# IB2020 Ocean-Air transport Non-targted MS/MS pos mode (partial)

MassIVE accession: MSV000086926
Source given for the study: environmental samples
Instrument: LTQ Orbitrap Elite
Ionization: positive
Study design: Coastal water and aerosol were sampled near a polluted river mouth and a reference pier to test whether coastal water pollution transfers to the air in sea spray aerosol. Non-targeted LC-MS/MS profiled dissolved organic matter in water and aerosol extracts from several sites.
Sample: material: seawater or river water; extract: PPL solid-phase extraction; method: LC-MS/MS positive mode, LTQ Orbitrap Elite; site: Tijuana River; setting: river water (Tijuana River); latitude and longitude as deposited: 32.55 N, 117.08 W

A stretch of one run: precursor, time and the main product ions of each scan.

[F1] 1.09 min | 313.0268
<peaks>
313.0254 <1.00>
251.0793 <0.49>
233.0688 <0.60>
231.0532 <0.03>
207.0533 <0.08>
163.0271 <0.03>
</peaks>

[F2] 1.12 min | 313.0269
<peaks>
313.0255 <1.00>
251.0795 <0.50>
233.0689 <0.55>
231.0535 <0.03>
207.0533 <0.07>
163.0272 <0.03>
</peaks>

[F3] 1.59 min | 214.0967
<peaks>
214.0952 <0.30>
207.0539 <0.04>
192.0828 <0.07>
182.0921 <0.07>
169.0967 <0.10>
135.0486 <0.13>
126.0433 <1.00>
117.0378 <0.07>
</peaks>

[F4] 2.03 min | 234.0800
<peaks>
216.0981 <0.06>
216.0631 <0.05>
206.0782 <0.03>
192.0662 <0.04>
188.0728 <0.15>
174.0578 <0.66>
173.1167 <0.20>
144.0650 <1.00>
113.0591 <0.04>
112.0388 <0.07>
106.0857 <0.06>
102.0544 <0.55>
88.0752 <0.28>
84.0437 <0.06>
</peaks>

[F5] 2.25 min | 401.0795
<peaks>
401.0780 <1.00>
322.1247 <0.11>
321.1213 <0.94>
277.0953 <0.07>
</peaks>

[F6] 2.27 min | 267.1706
<peaks>
267.1721 <0.85>
250.1433 <1.00>
249.1231 <0.03>
221.0924 <0.03>
207.0762 <0.04>
179.0701 <0.06>
166.0858 <0.06>
137.0592 <0.08>
74.0597 <0.04>
72.0804 <0.12>
</peaks>

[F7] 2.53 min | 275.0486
<peaks>
275.0476 <1.00>
257.1299 <0.03>
257.0914 <0.01>
229.1620 <0.02>
214.1434 <0.01>
</peaks>

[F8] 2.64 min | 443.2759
<peaks>
161.1067 <0.33>
144.0803 <1.00>
</peaks>

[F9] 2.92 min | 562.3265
<peaks>
333.1514 <1.00>
192.1049 <0.24>
175.0784 <0.54>
150.1274 <0.08>
115.0751 <0.04>
</peaks>

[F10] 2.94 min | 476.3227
<peaks>
349.1581 <0.04>
150.1273 <1.00>
119.0846 <0.10>
</peaks>

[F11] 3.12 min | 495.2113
<peaks>
463.1305 <0.56>
451.2119 <0.59>
368.4348 <0.58>
334.8588 <0.85>
329.7183 <0.58>
317.6716 <0.51>
278.1299 <0.56>
277.0833 <0.52>
195.0811 <0.52>
164.0708 <0.49>
101.0596 <0.57>
88.8988 <0.47>
84.0807 <1.00>
73.9054 <0.52>
</peaks>

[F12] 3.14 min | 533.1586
<peaks>
533.1559 <1.00>
454.2031 <0.05>
453.1999 <0.31>
409.1733 <0.02>
365.1469 <0.01>
303.1119 <0.01>
277.0953 <0.02>
</peaks>

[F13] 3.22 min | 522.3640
<peaks>
153.1463 <0.13>
152.1430 <1.00>
135.1164 <0.18>
</peaks>

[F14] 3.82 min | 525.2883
<peaks>
525.2870 <1.00>
</peaks>

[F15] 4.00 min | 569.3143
<peaks>
569.3125 <1.00>
</peaks>

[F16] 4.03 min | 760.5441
<peaks>
228.9565 <0.03>
215.9738 <0.03>
214.2159 <1.00>
196.2052 <0.21>
179.1792 <0.08>
152.0224 <0.03>
95.9339 <0.03>
56.9218 <0.03>
51.9644 <0.03>
50.0547 <0.03>
</peaks>

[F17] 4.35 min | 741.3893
<peaks>
741.5505 <0.03>
741.5022 <0.03>
741.3860 <1.00>
</peaks>

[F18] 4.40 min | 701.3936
<peaks>
701.3903 <1.00>
</peaks>

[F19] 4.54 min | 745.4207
<peaks>
745.5832 <0.03>
745.5294 <0.04>
745.4165 <1.00>
</peaks>

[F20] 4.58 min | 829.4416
<peaks>
829.6322 <0.04>
829.5710 <0.04>
829.4371 <1.00>
</peaks>

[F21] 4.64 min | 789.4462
<peaks>
789.6229 <0.03>
789.5659 <0.04>
789.4418 <1.00>
</peaks>

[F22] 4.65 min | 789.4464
<peaks>
789.6229 <0.03>
789.5656 <0.04>
789.4421 <1.00>
</peaks>

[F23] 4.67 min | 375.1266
<peaks>
375.1247 <1.00>
315.2258 <0.01>
</peaks>

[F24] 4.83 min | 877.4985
<peaks>
877.7066 <0.03>
877.6420 <0.03>
877.4938 <1.00>
</peaks>

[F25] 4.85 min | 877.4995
<peaks>
877.7070 <0.04>
877.6420 <0.03>
877.4946 <1.00>
</peaks>

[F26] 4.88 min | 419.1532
<peaks>
419.1862 <0.12>
419.1491 <1.00>
</peaks>

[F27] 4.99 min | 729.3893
<peaks>
729.5455 <0.03>
729.3851 <1.00>
</peaks>

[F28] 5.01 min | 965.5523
<peaks>
965.7918 <0.04>
965.7104 <0.05>
965.5464 <1.00>
</peaks>

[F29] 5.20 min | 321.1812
<peaks>
321.1830 <1.00>
303.1690 <0.14>
289.1537 <0.07>
275.1750 <0.15>
261.1604 <0.08>
235.1068 <0.08>
217.0970 <0.06>
196.1323 <0.12>
196.0967 <0.12>
178.0860 <0.13>
168.1016 <0.31>
164.0702 <0.19>
150.0909 <0.10>
126.0911 <0.08>
</peaks>

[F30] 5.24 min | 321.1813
<peaks>
321.1823 <1.00>
255.0553 <0.31>
190.7794 <0.06>
120.0800 <0.07>
107.9722 <0.08>
84.0158 <0.06>
77.8962 <0.06>
</peaks>

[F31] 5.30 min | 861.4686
<peaks>
861.4739 <1.00>
642.0149 <0.01>
578.3329 <0.01>
561.8192 <0.01>
506.0045 <0.01>
422.9056 <0.01>
358.9662 <0.01>
302.2534 <0.01>
295.0597 <0.01>
255.2518 <0.01>
90.1149 <0.01>
88.1168 <0.01>
60.9765 <0.01>
60.8917 <0.01>
</peaks>

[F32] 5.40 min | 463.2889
<peaks>
463.2935 <1.00>
432.1427 <0.01>
51.4722 <0.02>
</peaks>

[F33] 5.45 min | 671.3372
<peaks>
671.3336 <0.97>
670.3314 <1.00>
</peaks>

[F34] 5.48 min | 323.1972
<peaks>
323.1980 <0.59>
308.0681 <0.04>
305.1493 <0.03>
291.1695 <1.00>
287.9983 <0.05>
206.1160 <0.05>
204.0757 <0.05>
198.1122 <0.10>
166.0857 <0.39>
131.0700 <0.07>
126.0908 <0.87>
117.0541 <0.12>
83.0848 <0.07>
73.0644 <0.03>
</peaks>

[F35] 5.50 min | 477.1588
<peaks>
477.2281 <1.00>
477.1577 <0.17>
</peaks>

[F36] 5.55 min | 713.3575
<peaks>
713.3530 <1.00>
</peaks>

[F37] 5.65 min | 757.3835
<peaks>
757.3779 <1.00>
</peaks>

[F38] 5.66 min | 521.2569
<peaks>
521.2528 <0.75>
521.1791 <1.00>
520.1691 <0.05>
</peaks>

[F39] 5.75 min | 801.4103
<peaks>
801.3939 <1.00>
</peaks>

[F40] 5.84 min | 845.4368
<peaks>
828.8500 <0.80>
764.3913 <0.89>
752.2081 <0.84>
577.1395 <1.00>
488.2558 <0.81>
337.2049 <0.90>
163.1346 <0.76>
130.1198 <0.81>
126.9307 <0.76>
116.8427 <0.81>
78.9422 <0.80>
72.9541 <0.77>
67.9899 <0.84>
67.0286 <0.78>
</peaks>

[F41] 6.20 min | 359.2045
<peaks>
359.2045 <1.00>
99.0437 <0.01>
</peaks>

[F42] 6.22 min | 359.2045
<peaks>
359.2024 <1.00>
286.2008 <0.01>
160.9730 <0.01>
</peaks>

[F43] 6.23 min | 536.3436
<peaks>
527.9946 <0.57>
487.5163 <0.35>
484.7000 <0.33>
325.8620 <0.37>
316.1526 <0.30>
245.7330 <0.36>
181.0822 <0.34>
165.0897 <1.00>
133.0849 <0.93>
125.8757 <0.32>
121.0640 <0.90>
105.9042 <0.30>
101.0591 <0.32>
89.0590 <0.74>
</peaks>

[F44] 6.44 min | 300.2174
<peaks>
300.2184 <0.66>
241.1425 <0.33>
99.0435 <1.00>
85.0279 <0.07>
</peaks>

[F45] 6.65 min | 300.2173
<peaks>
99.0438 <1.00>
</peaks>

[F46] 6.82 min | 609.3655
<peaks>
609.3690 <0.26>
579.7070 <0.05>
562.5695 <0.05>
484.2796 <1.00>
413.8462 <0.05>
371.7274 <0.04>
359.1961 <0.32>
301.7016 <0.05>
163.9147 <0.04>
161.0712 <0.05>
149.1698 <0.05>
65.9474 <0.05>
</peaks>

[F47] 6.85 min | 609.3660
<peaks>
609.3629 <0.24>
484.2792 <1.00>
359.1954 <0.31>
</peaks>

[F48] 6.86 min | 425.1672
<peaks>
379.1497 <0.04>
235.0973 <0.25>
209.0982 <0.03>
208.0946 <0.10>
207.0912 <1.00>
193.0838 <0.04>
192.0804 <0.38>
180.0803 <0.03>
173.0650 <0.13>
</peaks>

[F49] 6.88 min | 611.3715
<peaks>
611.3701 <0.35>
486.2850 <1.00>
485.2821 <0.47>
484.2779 <0.09>
361.2011 <0.16>
360.1986 <0.18>
359.1954 <0.08>
</peaks>

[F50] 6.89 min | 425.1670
<peaks>
379.1491 <0.07>
341.1756 <0.05>
324.1053 <0.06>
296.1096 <0.06>
235.0970 <0.21>
209.0979 <0.04>
208.0950 <0.05>
207.0910 <1.00>
192.0803 <0.26>
173.0647 <0.11>
141.0654 <0.05>
</peaks>

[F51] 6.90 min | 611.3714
<peaks>
611.3721 <0.34>
486.2852 <1.00>
485.2820 <0.46>
484.2792 <0.10>
361.2013 <0.16>
360.1988 <0.18>
359.1954 <0.09>
</peaks>

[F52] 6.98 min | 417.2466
<peaks>
417.3122 <0.03>
417.2518 <1.00>
417.1964 <0.60>
</peaks>

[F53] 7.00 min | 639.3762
<peaks>
637.4124 <0.91>
608.3505 <0.11>
607.3477 <0.22>
514.2955 <0.24>
498.2941 <0.14>
497.2835 <0.30>
496.2802 <1.00>
483.2678 <0.30>
482.2643 <0.87>
423.2498 <0.41>
422.2432 <0.48>
371.1960 <0.35>
358.1880 <0.38>
357.1803 <0.17>
</peaks>

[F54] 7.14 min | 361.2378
<peaks>
361.2383 <0.85>
343.2260 <1.00>
325.2155 <0.45>
315.2323 <0.15>
307.2046 <0.10>
297.2206 <0.48>
279.2097 <0.07>
269.1894 <0.77>
267.1735 <0.10>
251.1792 <0.10>
247.1687 <0.08>
173.1320 <0.06>
109.0644 <0.16>
97.0643 <0.20>
</peaks>

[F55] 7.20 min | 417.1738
<peaks>
417.3476 <0.05>
417.2449 <1.00>
417.1710 <0.32>
416.3509 <0.11>
416.2863 <0.02>
416.2362 <0.02>
</peaks>

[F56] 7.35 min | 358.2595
<peaks>
279.0916 <1.00>
</peaks>

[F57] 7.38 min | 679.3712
<peaks>
554.2827 <0.10>
497.2862 <0.10>
372.2031 <1.00>
371.1953 <0.38>
</peaks>

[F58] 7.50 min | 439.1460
<peaks>
236.1005 <0.04>
235.0972 <0.57>
209.0976 <0.03>
208.0943 <0.06>
207.0911 <1.00>
206.0834 <0.05>
205.0548 <0.06>
190.0646 <0.09>
180.0802 <0.11>
</peaks>

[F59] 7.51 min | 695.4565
<peaks>
695.4532 <1.00>
</peaks>

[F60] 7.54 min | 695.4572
<peaks>
695.6021 <0.03>
695.4529 <1.00>
</peaks>
